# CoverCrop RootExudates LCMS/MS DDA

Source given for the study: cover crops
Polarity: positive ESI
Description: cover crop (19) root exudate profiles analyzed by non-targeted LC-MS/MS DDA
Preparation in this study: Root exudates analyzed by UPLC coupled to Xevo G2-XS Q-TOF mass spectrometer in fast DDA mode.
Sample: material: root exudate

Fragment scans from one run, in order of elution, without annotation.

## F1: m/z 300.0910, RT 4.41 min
m/z (Th) | norm. int. (%)
244.0941 | 100
244.1051 | 29
256.1326 | 28
245.0980 | 18
211.0852 | 6
218.1245 | 6
194.1586 | 5
218.1145 | 5
256.1201 | 4
195.0207 | 4

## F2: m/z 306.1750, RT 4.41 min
m/z (Th) | norm. int. (%)
109.0651 | 100
161.0979 | 84
189.0929 | 79
143.0875 | 77
159.0784 | 69
91.0546 | 65
151.0763 | 60
119.0906 | 54
178.1208 | 53
133.1007 | 46

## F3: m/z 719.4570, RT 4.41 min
m/z (Th) | norm. int. (%)
379.0329 | 100
380.0423 | 51
495.0547 | 23
463.1646 | 15
496.0513 | 13
495.0330 | 12
229.0292 | 10
603.1232 | 10
660.7320 | 9
561.0917 | 9

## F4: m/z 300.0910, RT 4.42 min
m/z (Th) | norm. int. (%)
244.0891 | 100
244.0998 | 76
256.1311 | 16
109.0658 | 7
154.0890 | 6
256.1230 | 6
137.0609 | 6
245.0966 | 5
124.0403 | 5
91.0550 | 5

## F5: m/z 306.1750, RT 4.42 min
m/z (Th) | norm. int. (%)
161.0961 | 100
159.0800 | 84
109.0654 | 71
188.1085 | 62
145.1019 | 60
105.0714 | 55
119.0846 | 53
189.0952 | 51
207.0994 | 48
133.1023 | 46

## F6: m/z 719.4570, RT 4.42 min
m/z (Th) | norm. int. (%)
379.0320 | 100
379.0484 | 45
495.0428 | 32
495.0581 | 24
496.0444 | 23
380.0477 | 21
380.0281 | 16
361.0266 | 12
603.0941 | 10
554.3101 | 9

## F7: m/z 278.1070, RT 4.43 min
m/z (Th) | norm. int. (%)
152.1071 | 100
201.0475 | 53
124.0765 | 39
96.0456 | 17
180.1015 | 10
153.1107 | 9
82.0297 | 6
121.0636 | 4
96.0785 | 3
177.0940 | 3

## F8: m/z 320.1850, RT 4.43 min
m/z (Th) | norm. int. (%)
302.2123 | 100
274.2181 | 49
177.1408 | 30
256.2073 | 13
187.1454 | 12
122.1011 | 8
145.0281 | 8
124.1183 | 8
229.1915 | 7
284.2074 | 7

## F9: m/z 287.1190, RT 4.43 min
m/z (Th) | norm. int. (%)
210.1851 | 100
215.1241 | 46
210.1932 | 28
125.1104 | 13
206.1262 | 11
212.0768 | 10
205.0234 | 9
103.0527 | 9
131.0876 | 8
147.1090 | 8

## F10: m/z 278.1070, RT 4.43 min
m/z (Th) | norm. int. (%)
152.1080 | 100
201.0467 | 67
124.0767 | 42
96.0463 | 15
180.1026 | 8
135.0810 | 4
96.0823 | 4
180.1097 | 4
124.1127 | 3

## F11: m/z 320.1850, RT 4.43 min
m/z (Th) | norm. int. (%)
302.2130 | 100
274.2174 | 21
274.2312 | 13
303.2140 | 12
256.2133 | 11
275.2169 | 10
256.2041 | 8
320.1860 | 8
187.1457 | 7
233.1498 | 7

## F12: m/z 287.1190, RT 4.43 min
m/z (Th) | norm. int. (%)
215.1237 | 100
215.1363 | 95
206.1183 | 47
210.1891 | 37
210.1800 | 27
216.1276 | 25
117.0658 | 22
205.1085 | 20
167.0697 | 17
153.0770 | 14

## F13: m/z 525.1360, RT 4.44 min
m/z (Th) | norm. int. (%)
363.1066 | 100
231.1483 | 17
338.0834 | 14
364.1342 | 14
439.3796 | 14
229.0582 | 13
277.0949 | 12
364.0973 | 12
229.0417 | 11
223.0367 | 11

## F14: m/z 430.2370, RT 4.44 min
m/z (Th) | norm. int. (%)
87.0453 | 100
133.0880 | 18
430.2429 | 14
215.0898 | 13
216.0601 | 12
89.0597 | 11
136.0835 | 10
215.0490 | 9
174.1514 | 9
88.0523 | 7

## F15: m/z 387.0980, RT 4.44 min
m/z (Th) | norm. int. (%)
229.0698 | 100
230.0761 | 9
217.1037 | 6
269.1141 | 5
101.0217 | 4

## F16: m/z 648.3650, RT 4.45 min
m/z (Th) | norm. int. (%)
133.0845 | 100
631.3513 | 98
133.0924 | 58
155.0734 | 52
177.1140 | 46
632.3558 | 33
349.1866 | 24
283.1814 | 23
173.0850 | 23
89.0555 | 23

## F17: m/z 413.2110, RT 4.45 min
m/z (Th) | norm. int. (%)
87.0434 | 100
250.0388 | 72
413.2112 | 66
89.0593 | 54
222.0328 | 53
396.3138 | 50
114.0922 | 48
133.0849 | 48
314.1475 | 47
147.0850 | 46

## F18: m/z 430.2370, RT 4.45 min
m/z (Th) | norm. int. (%)
87.0421 | 100
87.0483 | 62
430.2333 | 44
89.0635 | 39
215.0559 | 33
215.1052 | 31
216.0638 | 23
133.0897 | 23
293.1419 | 22
215.0919 | 19

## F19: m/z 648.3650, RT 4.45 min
m/z (Th) | norm. int. (%)
631.3549 | 100
133.0871 | 67
155.0725 | 34
177.1094 | 27
89.0612 | 23
173.0753 | 21
243.1169 | 20
393.2216 | 17
632.3597 | 16
99.0459 | 14

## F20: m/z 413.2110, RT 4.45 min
m/z (Th) | norm. int. (%)
413.2054 | 100
87.0465 | 61
250.0334 | 39
287.1215 | 34
133.0858 | 32
265.1389 | 24
242.1445 | 23
268.3313 | 23
210.0885 | 20
215.0872 | 19

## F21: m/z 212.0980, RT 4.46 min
m/z (Th) | norm. int. (%)
130.0513 | 100
84.0457 | 64
112.0393 | 62
182.0988 | 22
157.0732 | 13
131.0589 | 13
184.1159 | 11
197.1221 | 10
88.9549 | 9
137.0597 | 7

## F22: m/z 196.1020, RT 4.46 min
m/z (Th) | norm. int. (%)
86.0602 | 100
93.0760 | 36
113.9625 | 33
72.9423 | 27
83.0900 | 23
127.0593 | 19
182.0938 | 19
98.0728 | 17
68.0592 | 17
79.0621 | 16

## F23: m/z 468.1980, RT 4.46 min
m/z (Th) | norm. int. (%)
450.2119 | 100
432.2028 | 94
126.0556 | 39
208.1335 | 26
451.2217 | 23
126.0646 | 17
433.2043 | 16
207.0665 | 13
451.2039 | 11
108.0506 | 10

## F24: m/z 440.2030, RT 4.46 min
m/z (Th) | norm. int. (%)
404.2126 | 100
227.1714 | 81
161.0623 | 72
227.1810 | 72
208.1420 | 69
208.1297 | 68
422.2170 | 44
135.0856 | 42
422.2339 | 33
179.0794 | 31

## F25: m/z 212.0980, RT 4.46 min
m/z (Th) | norm. int. (%)
130.0505 | 100
84.0448 | 79
112.0389 | 71
112.0460 | 19
83.0876 | 17
184.1097 | 10
131.0550 | 9
166.0657 | 9
112.1127 | 9
55.0530 | 8

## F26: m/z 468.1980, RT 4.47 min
m/z (Th) | norm. int. (%)
450.2127 | 100
432.2001 | 84
126.0562 | 45
451.2193 | 30
208.1338 | 22
433.2080 | 20
207.0614 | 10
108.0420 | 9
207.0714 | 8
450.2502 | 7

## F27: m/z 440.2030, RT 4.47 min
m/z (Th) | norm. int. (%)
208.1343 | 100
126.0547 | 52
422.2151 | 50
161.0591 | 31
227.1806 | 27
404.1994 | 27
404.2204 | 23
179.0704 | 18
423.2237 | 17
222.1255 | 15

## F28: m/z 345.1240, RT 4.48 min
m/z (Th) | norm. int. (%)
229.0701 | 100
145.0950 | 7
230.0732 | 5
264.1671 | 5
120.0817 | 4
219.1262 | 4
208.1320 | 4
242.1512 | 4
323.2389 | 3
105.0410 | 3

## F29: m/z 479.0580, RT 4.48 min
m/z (Th) | norm. int. (%)
367.0639 | 100
207.0633 | 33
367.0798 | 21
221.1229 | 20
207.0807 | 18
434.1745 | 15
367.2313 | 14
181.0947 | 12
122.0270 | 11
303.0396 | 10

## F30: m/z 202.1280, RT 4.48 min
m/z (Th) | norm. int. (%)
174.1297 | 100
159.1088 | 22
175.1341 | 21
174.1198 | 20
115.0560 | 20
142.0791 | 18
146.0990 | 18
157.0942 | 17
131.0779 | 14
186.1290 | 14
